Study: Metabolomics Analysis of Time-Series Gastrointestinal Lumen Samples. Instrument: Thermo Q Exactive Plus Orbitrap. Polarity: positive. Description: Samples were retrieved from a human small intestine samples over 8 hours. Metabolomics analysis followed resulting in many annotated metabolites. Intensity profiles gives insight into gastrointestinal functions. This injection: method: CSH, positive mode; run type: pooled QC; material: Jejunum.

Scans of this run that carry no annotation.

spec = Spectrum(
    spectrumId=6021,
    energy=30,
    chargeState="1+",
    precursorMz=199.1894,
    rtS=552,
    msms={
    74.0966: 1,
    100.0760: 1,
    199.1895: 100
}
)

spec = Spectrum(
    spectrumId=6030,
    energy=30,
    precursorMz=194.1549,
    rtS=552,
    msms={
    98.0603: 1,
    135.0445: 3,
    194.1547: 100
}
)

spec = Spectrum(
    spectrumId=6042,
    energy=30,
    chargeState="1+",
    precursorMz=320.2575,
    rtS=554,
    msms={
    124.1564: 1,
    196.9397: 2,
    320.2573: 100
}
)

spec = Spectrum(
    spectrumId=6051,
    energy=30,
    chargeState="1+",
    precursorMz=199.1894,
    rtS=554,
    msms={
    74.0967: 1,
    83.0859: 1,
    84.0890: 1,
    199.1895: 100
}
)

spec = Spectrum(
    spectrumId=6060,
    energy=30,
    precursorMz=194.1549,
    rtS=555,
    msms={
    98.0602: 1,
    135.0445: 3,
    194.1547: 100
}
)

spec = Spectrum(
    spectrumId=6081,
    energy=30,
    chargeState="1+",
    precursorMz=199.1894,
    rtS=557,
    msms={
    74.0966: 1,
    83.0857: 1,
    84.0893: 1,
    100.0760: 1,
    199.1895: 100
}
)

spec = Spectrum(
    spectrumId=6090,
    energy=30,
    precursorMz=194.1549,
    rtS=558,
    msms={
    98.0603: 1,
    135.0446: 3,
    194.1547: 100
}
)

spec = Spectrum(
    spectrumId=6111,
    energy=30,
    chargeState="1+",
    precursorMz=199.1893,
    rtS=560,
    msms={
    74.0965: 1,
    199.1894: 100
}
)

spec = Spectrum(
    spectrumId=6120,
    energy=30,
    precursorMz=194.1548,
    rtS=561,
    msms={
    98.0604: 1,
    135.0445: 3,
    194.1547: 100
}
)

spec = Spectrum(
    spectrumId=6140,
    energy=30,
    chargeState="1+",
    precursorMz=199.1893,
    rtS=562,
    msms={
    74.0967: 1,
    199.1895: 100
}
)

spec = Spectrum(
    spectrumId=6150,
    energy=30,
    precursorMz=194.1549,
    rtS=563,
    msms={
    98.0602: 1,
    135.0446: 3,
    194.1547: 100
}
)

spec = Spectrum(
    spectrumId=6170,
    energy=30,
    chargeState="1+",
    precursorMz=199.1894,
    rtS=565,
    msms={
    74.0967: 1,
    199.1895: 100
}
)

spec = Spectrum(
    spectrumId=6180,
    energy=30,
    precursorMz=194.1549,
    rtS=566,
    msms={
    98.0603: 1,
    135.0445: 3,
    194.1548: 100
}
)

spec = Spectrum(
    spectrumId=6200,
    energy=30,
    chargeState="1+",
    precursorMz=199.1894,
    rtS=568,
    msms={
    74.0966: 1,
    83.0858: 1,
    199.1894: 100
}
)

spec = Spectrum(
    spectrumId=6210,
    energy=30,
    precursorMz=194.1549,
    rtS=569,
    msms={
    98.0603: 1,
    135.0446: 3,
    194.1548: 100
}
)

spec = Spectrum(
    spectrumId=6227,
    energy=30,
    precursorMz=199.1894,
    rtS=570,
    msms={
    74.0967: 1,
    83.0856: 1,
    100.0762: 1,
    199.1894: 100
}
)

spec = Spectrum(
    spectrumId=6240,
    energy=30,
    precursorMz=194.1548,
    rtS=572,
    msms={
    98.0603: 1,
    135.0444: 3,
    194.1547: 100
}
)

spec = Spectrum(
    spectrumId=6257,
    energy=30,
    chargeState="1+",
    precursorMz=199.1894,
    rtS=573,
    msms={
    74.0969: 1,
    83.0858: 1,
    199.1894: 100
}
)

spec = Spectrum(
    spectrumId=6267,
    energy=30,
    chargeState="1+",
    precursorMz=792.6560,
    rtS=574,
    msms={
    158.9647: 14,
    200.1733: 13,
    200.9533: 27,
    283.0750: 12,
    792.6606: 100
}
)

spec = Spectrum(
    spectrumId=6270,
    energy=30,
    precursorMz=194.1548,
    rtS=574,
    msms={
    98.0605: 1,
    135.0447: 3,
    194.1547: 100
}
)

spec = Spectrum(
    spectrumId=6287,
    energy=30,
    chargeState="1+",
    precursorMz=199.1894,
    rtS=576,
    msms={
    74.0967: 1,
    100.0763: 1,
    199.1894: 100
}
)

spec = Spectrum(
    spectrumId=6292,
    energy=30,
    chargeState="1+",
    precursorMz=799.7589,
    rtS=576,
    msms={
    162.7628: 81,
    295.4950: 95,
    309.6556: 99,
    470.1518: 91,
    778.3749: 100
}
)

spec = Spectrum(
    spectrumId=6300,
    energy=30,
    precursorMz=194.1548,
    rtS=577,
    msms={
    98.0602: 1,
    135.0447: 3,
    194.1547: 100
}
)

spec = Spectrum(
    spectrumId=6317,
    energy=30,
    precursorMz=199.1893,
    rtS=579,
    msms={
    74.0966: 1,
    83.0858: 1,
    84.0894: 1,
    100.0760: 1,
    199.1895: 100
}
)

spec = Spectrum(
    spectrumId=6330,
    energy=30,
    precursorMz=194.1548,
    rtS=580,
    msms={
    98.0603: 1,
    135.0444: 3,
    194.1547: 100
}
)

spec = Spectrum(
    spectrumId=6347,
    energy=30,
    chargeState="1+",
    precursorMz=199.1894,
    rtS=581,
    msms={
    74.0966: 1,
    83.0858: 1,
    100.0760: 1,
    199.1895: 100
}
)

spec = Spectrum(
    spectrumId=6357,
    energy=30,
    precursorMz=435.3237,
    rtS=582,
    msms={
    101.9448: 81,
    117.0196: 92,
    158.9002: 90,
    262.2674: 100,
    337.2595: 97
}
)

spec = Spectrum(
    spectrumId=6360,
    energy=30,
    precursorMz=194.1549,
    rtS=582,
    msms={
    98.0601: 1,
    135.0444: 2,
    194.1547: 100
}
)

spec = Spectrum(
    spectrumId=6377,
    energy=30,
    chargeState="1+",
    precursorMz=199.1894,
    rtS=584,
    msms={
    74.0966: 1,
    98.1049: 1,
    199.1895: 100
}
)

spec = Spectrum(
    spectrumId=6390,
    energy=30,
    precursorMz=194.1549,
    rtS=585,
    msms={
    98.0603: 1,
    135.0445: 3,
    194.1547: 100
}
)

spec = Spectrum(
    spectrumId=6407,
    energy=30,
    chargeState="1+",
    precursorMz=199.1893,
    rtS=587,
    msms={
    74.0964: 1,
    199.1894: 100
}
)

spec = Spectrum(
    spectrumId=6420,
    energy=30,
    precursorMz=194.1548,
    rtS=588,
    msms={
    98.0602: 1,
    135.0445: 2,
    194.1547: 100
}
)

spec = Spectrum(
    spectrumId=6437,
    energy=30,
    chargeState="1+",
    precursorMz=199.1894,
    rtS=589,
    msms={
    74.0967: 1,
    83.0858: 1,
    199.1895: 100
}
)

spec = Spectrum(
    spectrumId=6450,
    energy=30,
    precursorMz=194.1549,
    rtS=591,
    msms={
    98.0603: 1,
    135.0446: 2,
    194.1548: 100
}
)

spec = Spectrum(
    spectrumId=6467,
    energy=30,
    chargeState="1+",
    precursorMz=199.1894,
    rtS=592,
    msms={
    74.0967: 1,
    83.0858: 1,
    199.1895: 100
}
)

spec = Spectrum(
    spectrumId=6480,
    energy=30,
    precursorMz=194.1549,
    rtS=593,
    msms={
    98.0603: 1,
    135.0446: 3,
    194.1547: 100
}
)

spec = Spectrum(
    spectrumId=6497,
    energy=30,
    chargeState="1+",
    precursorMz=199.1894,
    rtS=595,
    msms={
    74.0967: 1,
    83.0856: 1,
    100.0760: 1,
    199.1895: 100
}
)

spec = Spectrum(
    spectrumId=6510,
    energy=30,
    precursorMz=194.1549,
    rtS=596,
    msms={
    98.0603: 1,
    135.0446: 3,
    194.1547: 100
}
)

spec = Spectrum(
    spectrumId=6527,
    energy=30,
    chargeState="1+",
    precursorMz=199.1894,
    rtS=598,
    msms={
    74.0966: 1,
    83.0857: 1,
    100.0761: 1,
    199.1895: 100
}
)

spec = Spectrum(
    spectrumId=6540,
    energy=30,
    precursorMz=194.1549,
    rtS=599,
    msms={
    98.0600: 1,
    135.0444: 3,
    194.1547: 100
}
)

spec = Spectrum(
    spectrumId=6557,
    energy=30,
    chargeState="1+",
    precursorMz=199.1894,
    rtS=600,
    msms={
    74.0965: 1,
    83.0857: 1,
    199.1894: 100
}
)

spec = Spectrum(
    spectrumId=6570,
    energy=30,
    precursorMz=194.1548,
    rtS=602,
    msms={
    98.0603: 1,
    135.0442: 3,
    194.1547: 100
}
)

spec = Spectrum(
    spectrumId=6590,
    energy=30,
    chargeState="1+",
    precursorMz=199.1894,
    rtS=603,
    msms={
    74.0967: 1,
    83.0857: 1,
    199.1895: 100
}
)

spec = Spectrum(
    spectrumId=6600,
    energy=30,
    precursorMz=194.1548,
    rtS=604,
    msms={
    98.0604: 1,
    135.0447: 3,
    194.1547: 100
}
)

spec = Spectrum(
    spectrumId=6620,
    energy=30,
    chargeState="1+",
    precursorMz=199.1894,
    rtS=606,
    msms={
    74.0967: 1,
    199.1895: 100
}
)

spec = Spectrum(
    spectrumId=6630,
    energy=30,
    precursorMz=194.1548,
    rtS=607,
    msms={
    98.0602: 1,
    135.0443: 2,
    194.1547: 100
}
)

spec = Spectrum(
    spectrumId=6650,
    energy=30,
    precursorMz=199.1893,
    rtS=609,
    msms={
    74.0966: 1,
    199.1894: 100
}
)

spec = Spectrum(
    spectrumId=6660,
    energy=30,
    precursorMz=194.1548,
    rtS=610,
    msms={
    98.0604: 1,
    135.0446: 2,
    194.1547: 100
}
)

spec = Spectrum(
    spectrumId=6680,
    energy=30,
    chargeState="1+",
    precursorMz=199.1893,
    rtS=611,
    msms={
    74.0967: 1,
    100.0758: 1,
    199.1895: 100
}
)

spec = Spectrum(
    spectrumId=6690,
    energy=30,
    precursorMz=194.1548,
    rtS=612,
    msms={
    98.0602: 1,
    135.0444: 2,
    194.1547: 100
}
)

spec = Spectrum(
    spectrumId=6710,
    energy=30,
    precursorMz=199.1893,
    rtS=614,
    msms={
    74.0967: 1,
    199.1894: 100
}
)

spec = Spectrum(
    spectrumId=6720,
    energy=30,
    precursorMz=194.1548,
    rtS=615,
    msms={
    135.0444: 3,
    194.1547: 100
}
)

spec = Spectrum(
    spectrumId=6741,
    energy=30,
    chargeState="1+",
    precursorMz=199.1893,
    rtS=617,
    msms={
    74.0966: 1,
    199.1894: 100
}
)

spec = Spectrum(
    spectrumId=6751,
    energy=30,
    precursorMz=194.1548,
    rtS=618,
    msms={
    98.0602: 1,
    135.0447: 2,
    194.1547: 100
}
)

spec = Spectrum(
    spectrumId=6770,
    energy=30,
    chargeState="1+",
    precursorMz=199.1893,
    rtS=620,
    msms={
    74.0965: 1,
    199.1894: 100
}
)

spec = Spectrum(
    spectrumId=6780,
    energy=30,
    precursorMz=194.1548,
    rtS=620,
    msms={
    98.0605: 1,
    135.0447: 3,
    194.1547: 100
}
)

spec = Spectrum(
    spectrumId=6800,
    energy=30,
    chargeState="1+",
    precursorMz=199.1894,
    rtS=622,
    msms={
    74.0967: 1,
    199.1894: 100
}
)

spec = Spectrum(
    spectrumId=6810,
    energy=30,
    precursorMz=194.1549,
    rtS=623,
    msms={
    135.0444: 2,
    194.1547: 100
}
)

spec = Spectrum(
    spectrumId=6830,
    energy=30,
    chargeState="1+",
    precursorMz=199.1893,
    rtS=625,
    msms={
    74.0967: 1,
    199.1895: 100
}
)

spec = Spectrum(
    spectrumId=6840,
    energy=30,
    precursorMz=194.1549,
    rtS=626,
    msms={
    98.0606: 1,
    135.0441: 3,
    194.1547: 100
}
)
